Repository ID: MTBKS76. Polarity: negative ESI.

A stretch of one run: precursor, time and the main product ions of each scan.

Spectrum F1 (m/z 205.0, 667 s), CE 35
Large: 110.9; 172.8
Small: 143.0; 111.9

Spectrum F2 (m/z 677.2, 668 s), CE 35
Large: 515.0
Medium: 516.1
Small: 353.1; 629.6; 592.8; 592.0; 454.8; 609.0

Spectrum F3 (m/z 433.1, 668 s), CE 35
Large: 347.9; 400.9
Medium: 204.9; 349.0; 304.1; 401.9; 365.0; 206.9
Small: 305.5; 191.0; 387.0; 414.8; 385.9; 388.1; 369.0; 345.7; 416.1; 370.9; 205.9; 274.8; 374.9; 396.8

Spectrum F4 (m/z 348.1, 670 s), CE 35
Large: 304.0; 206.9
Medium: 290.8
Small: 305.0; 208.1; 278.9

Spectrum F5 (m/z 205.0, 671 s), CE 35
Large: 110.9; 172.9
Small: 143.0; 112.0; 173.8

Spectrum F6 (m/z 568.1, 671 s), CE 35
Large: 347.8
Medium: 207.0; 521.8
Small: 304.1; 219.0; 520.9; 485.0; 416.7; 348.7; 509.0; 500.9; 552.6; 522.7; 510.8; 548.9; 208.1

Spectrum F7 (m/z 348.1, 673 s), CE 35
Large: 304.0; 207.0
Medium: 290.8
Small: 305.0; 208.1; 278.9; 303.1

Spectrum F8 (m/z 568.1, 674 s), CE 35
Large: 347.8
Medium: 207.0; 304.1; 522.8; 521.8
Small: 484.1; 520.8; 349.0; 548.7; 416.9; 484.8; 416.0; 323.0; 509.0; 324.3; 547.7; 550.3

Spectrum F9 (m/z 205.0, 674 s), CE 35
Large: 110.9; 172.9
Small: 143.0; 173.9; 111.9; 158.9

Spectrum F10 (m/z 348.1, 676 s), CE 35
Large: 206.9; 304.1
Medium: 290.9
Small: 208.1; 305.2

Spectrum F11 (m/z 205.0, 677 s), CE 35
Large: 172.9; 110.9
Small: 143.0; 112.0; 159.0; 174.0; 160.0

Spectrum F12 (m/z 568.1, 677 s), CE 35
Large: 348.0
Medium: 521.8
Small: 304.0; 347.2; 207.0; 520.6; 484.3; 416.1; 219.0; 348.9; 345.8; 500.8; 522.9; 500.1

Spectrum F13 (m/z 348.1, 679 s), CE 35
Large: 207.1; 304.0
Medium: 290.8
Small: 305.1; 208.0; 278.9

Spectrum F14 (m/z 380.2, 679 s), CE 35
Large: 362.0; 302.1; 308.1; 146.1
Medium: 265.0; 363.2; 303.1
Small: 290.1; 309.2; 335.1; 310.8; 322.9; 248.0; 333.0; 161.0; 334.4; 294.9; 242.7; 263.1; 147.0; 301.2; 337.1

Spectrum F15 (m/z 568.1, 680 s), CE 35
Large: 347.8
Medium: 521.7; 206.9
Small: 304.0; 510.8; 483.9; 416.8; 482.7; 348.9; 520.8; 218.9; 415.8; 448.6; 522.8; 484.8

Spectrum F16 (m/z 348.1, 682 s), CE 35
Large: 304.0; 207.0
Medium: 290.9
Small: 305.1; 278.9; 208.1

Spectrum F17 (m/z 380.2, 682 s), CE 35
Large: 362.0; 308.1; 146.0
Medium: 302.0
Small: 363.1; 290.0; 265.1; 303.1; 309.1; 248.0; 334.9; 200.2; 147.0

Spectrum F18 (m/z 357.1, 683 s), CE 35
Large: 288.9
Medium: 339.1; 287.9; 209.0
Small: 280.1; 289.9; 299.0; 324.8; 312.9; 238.9; 312.0; 340.0; 281.0; 286.9; 310.9; 323.1; 300.0; 220.9

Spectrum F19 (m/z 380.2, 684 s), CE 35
Large: 362.1; 146.0; 308.1
Medium: 302.1; 265.0
Small: 363.1; 247.9; 290.1; 309.0; 303.3; 319.1; 332.9; 218.1; 337.0; 335.0; 295.0; 147.0; 242.9

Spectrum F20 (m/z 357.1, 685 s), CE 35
Large: 288.9; 339.2
Medium: 280.0; 209.1; 312.4
Small: 289.8; 340.1; 287.9; 324.7; 239.0; 299.3; 296.9; 280.9; 286.9; 181.0; 220.9; 310.9; 226.0

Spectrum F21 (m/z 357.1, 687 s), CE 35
Large: 339.0; 288.8
Medium: 280.2
Small: 340.0; 209.0; 299.0; 287.9; 324.9; 289.9; 286.9; 297.0; 314.0; 312.8; 238.7

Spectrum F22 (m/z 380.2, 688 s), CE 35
Large: 362.1; 308.0; 146.0; 302.1
Medium: 248.0; 265.1; 363.1
Small: 303.1; 290.0; 319.1; 334.9; 218.0; 308.9; 333.1; 147.1; 242.7; 263.1; 266.0; 200.1; 361.0; 291.2

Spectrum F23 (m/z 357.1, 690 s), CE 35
Large: 339.0; 288.9
Medium: 280.1; 208.9; 287.8; 340.1; 290.0
Small: 312.8; 239.0; 311.9; 310.9; 298.9; 324.8; 322.9; 313.8; 267.9; 195.2

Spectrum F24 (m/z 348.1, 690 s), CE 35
Large: 304.0; 206.9
Medium: 290.9
Small: 305.0; 208.0; 301.1

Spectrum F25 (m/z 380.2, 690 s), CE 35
Large: 362.1; 302.1; 146.0
Medium: 308.0; 247.9; 265.0; 363.1
Small: 333.0; 303.1; 290.1; 309.1; 319.0; 335.0; 360.9; 337.0; 218.1; 242.9; 266.1; 310.7; 334.3; 300.9; 346.0

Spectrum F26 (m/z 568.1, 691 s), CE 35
Large: 348.0
Medium: 521.9; 207.0; 520.9
Small: 304.1; 347.2; 522.6; 500.9; 499.6; 509.0; 448.8; 498.7; 484.7

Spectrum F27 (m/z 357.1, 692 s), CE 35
Large: 288.8; 339.1
Medium: 287.7; 209.0; 280.0
Small: 340.1; 297.9; 311.8; 298.9; 312.7; 313.6; 289.9; 281.0; 238.9; 321.6; 225.9; 180.9

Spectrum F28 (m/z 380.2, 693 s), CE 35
Large: 302.1
Medium: 362.1; 265.0; 308.1; 146.1; 248.0; 303.2; 334.8; 363.1
Small: 337.0; 360.9; 319.2; 332.9; 310.8; 218.9; 266.0; 294.9; 346.0; 249.1; 335.8; 263.1; 290.2

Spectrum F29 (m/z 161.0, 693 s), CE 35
Large: 161.0; 112.9; 124.9
Medium: 131.1; 143.1; 132.9; 100.8; 89.0
Small: 130.1; 97.0; 116.8; 115.9; 129.2; 87.2; 58.8; 90.0; 84.8; 114.8; 122.2; 125.9; 85.9; 101.8

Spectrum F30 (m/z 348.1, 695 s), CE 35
Large: 207.0; 304.0
Medium: 290.8
Small: 305.0; 208.1

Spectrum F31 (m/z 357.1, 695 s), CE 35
Large: 288.9
Medium: 339.0; 288.0; 280.0; 311.9
Small: 312.8; 209.1; 310.9; 290.0; 298.8; 239.0; 339.9; 273.0; 267.9

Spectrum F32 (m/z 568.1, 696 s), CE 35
Large: 347.9
Medium: 207.0; 521.7
Small: 304.0; 522.6; 520.6; 550.9; 450.7; 406.1; 549.0; 484.7; 324.1; 349.0; 499.1

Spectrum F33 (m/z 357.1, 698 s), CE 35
Large: 288.8
Medium: 287.8; 339.0
Small: 311.9; 299.0; 312.7; 340.0; 289.8; 280.1; 221.0; 209.1; 313.9; 310.9; 239.8; 338.0

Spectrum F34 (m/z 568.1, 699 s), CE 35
Large: 347.8
Medium: 521.8; 304.0
Small: 207.0; 522.6; 520.8; 448.7; 406.2; 508.8; 524.8; 218.8; 348.8; 484.1

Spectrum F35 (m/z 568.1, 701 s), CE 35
Large: 347.8
Medium: 521.5; 207.0
Small: 304.0; 522.5; 448.9; 450.8; 484.7; 524.8; 406.0; 465.1; 523.4; 511.0; 520.1

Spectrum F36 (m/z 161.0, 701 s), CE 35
Large: 161.0; 124.8
Medium: 113.0; 100.9; 131.1; 143.0
Small: 116.9; 89.0; 126.1; 85.0; 72.8; 133.1; 121.9; 129.0; 116.2; 58.9; 136.8; 118.8; 144.1; 114.9; 99.0; 84.0

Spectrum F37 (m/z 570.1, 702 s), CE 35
Large: 347.9
Medium: 348.9; 207.0; 304.1
Small: 349.9; 524.6; 450.8; 484.8; 523.8; 502.7; 522.7; 492.6; 485.6; 526.3

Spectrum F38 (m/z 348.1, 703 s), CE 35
Large: 304.0; 207.0
Medium: 290.9
Small: 305.0; 208.0

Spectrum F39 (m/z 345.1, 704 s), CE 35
Large: 298.9
Small: 300.0

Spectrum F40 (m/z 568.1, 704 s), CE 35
Large: 347.8
Medium: 304.0; 206.9
Small: 522.8; 521.9; 448.8; 348.8; 483.9; 450.9; 499.8; 521.1; 500.9; 524.6; 551.1

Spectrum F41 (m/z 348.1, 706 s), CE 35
Large: 207.0; 304.0
Medium: 290.8
Small: 300.9; 305.1; 208.1

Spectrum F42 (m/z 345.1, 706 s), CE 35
Large: 299.0
Small: 300.1

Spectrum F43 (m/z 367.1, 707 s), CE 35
Large: 137.0
Medium: 204.9; 299.0; 321.1; 322.8
Small: 249.0; 322.0; 138.1; 300.0; 206.0

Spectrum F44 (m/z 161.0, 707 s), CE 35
Large: 160.9; 124.9; 113.0
Medium: 131.0; 143.2; 100.9; 117.0
Small: 115.9; 142.2; 134.3; 89.0; 131.8; 58.8; 96.9; 115.2; 127.1; 84.9; 121.0; 98.8; 128.8

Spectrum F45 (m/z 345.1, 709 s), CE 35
Large: 299.0
Small: 300.1

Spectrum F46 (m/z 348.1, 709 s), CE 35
Large: 304.0; 207.0
Medium: 290.9
Small: 300.9; 305.1; 208.0

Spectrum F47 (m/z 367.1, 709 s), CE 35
Large: 137.0
Medium: 204.9; 299.1; 320.9
Small: 322.9; 321.9; 249.0; 138.0; 205.9

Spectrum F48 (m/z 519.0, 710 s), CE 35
Large: 218.9
Medium: 160.9
Small: 219.9; 472.9; 434.8; 473.8; 471.8; 450.3; 460.8; 367.0

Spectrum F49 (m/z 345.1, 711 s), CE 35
Large: 299.0
Small: 300.1

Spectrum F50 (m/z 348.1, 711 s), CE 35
Large: 304.0; 207.0
Medium: 290.9
Small: 301.1; 305.1; 208.2

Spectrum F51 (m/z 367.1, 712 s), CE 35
Large: 136.9
Medium: 205.0; 299.0
Small: 321.0; 137.9; 322.8; 321.9; 249.0; 232.0; 300.1; 319.9; 206.0

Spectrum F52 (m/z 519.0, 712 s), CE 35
Large: 218.9
Medium: 160.9
Small: 472.9; 434.8; 449.1; 460.9; 473.9; 220.0; 471.9; 498.9

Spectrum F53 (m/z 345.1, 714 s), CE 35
Large: 299.0
Small: 300.1

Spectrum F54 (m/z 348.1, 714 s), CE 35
Large: 303.9; 207.0
Medium: 290.8
Small: 301.0; 305.1; 208.1

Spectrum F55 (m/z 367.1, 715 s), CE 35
Large: 137.1
Medium: 204.8; 298.9; 249.1
Small: 321.9; 322.8; 321.0; 300.0; 138.0; 232.0; 320.3; 323.9; 205.8; 308.0

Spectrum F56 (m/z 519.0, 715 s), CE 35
Large: 218.9
Medium: 160.9
Small: 434.8; 471.4; 473.0; 449.9; 451.2; 367.0; 474.1; 459.7; 275.1; 452.0; 219.7

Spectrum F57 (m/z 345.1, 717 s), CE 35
Large: 299.0
Small: 300.0; 276.9

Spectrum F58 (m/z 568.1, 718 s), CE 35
Large: 347.9
Medium: 521.9; 304.2
Small: 207.0; 484.8; 483.8; 521.0; 349.0; 500.8; 522.8; 218.8; 482.7; 499.0; 550.8; 401.9

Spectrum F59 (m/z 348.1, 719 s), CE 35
Large: 304.0; 207.0
Medium: 290.9
Small: 305.1; 208.1

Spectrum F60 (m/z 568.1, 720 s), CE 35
Large: 347.8
Medium: 207.1; 304.0
Small: 522.0; 498.7; 522.8; 521.1; 348.9; 549.8; 484.7; 402.1; 415.8; 508.4; 416.8; 379.0; 483.8; 497.9

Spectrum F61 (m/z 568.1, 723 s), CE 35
Large: 347.9
Medium: 522.0; 207.0; 304.1
Small: 521.2; 483.9; 499.9; 323.9; 523.0; 498.8; 550.1; 482.6; 322.7; 344.2; 549.5; 348.8; 303.3; 484.8; 416.8; 433.3

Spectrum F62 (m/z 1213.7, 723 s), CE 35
Large: 970.7; 1164.8; 1142.8; 1168.2; 1024.9; 1017.9
Medium: 1048.8; 1016.0; 950.4; 1119.2; 1133.2; 801.7; 1047.7; 1081.4; 670.0; 1087.3; 609.3; 900.3; 1169.3; 1161.1; 596.7; 1076.8

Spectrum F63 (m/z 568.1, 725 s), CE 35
Large: 347.9
Medium: 304.0; 207.1; 521.7
Small: 522.7; 500.9; 498.7; 416.1; 347.2; 348.8; 481.0; 218.9; 484.9; 550.6; 499.9; 510.9
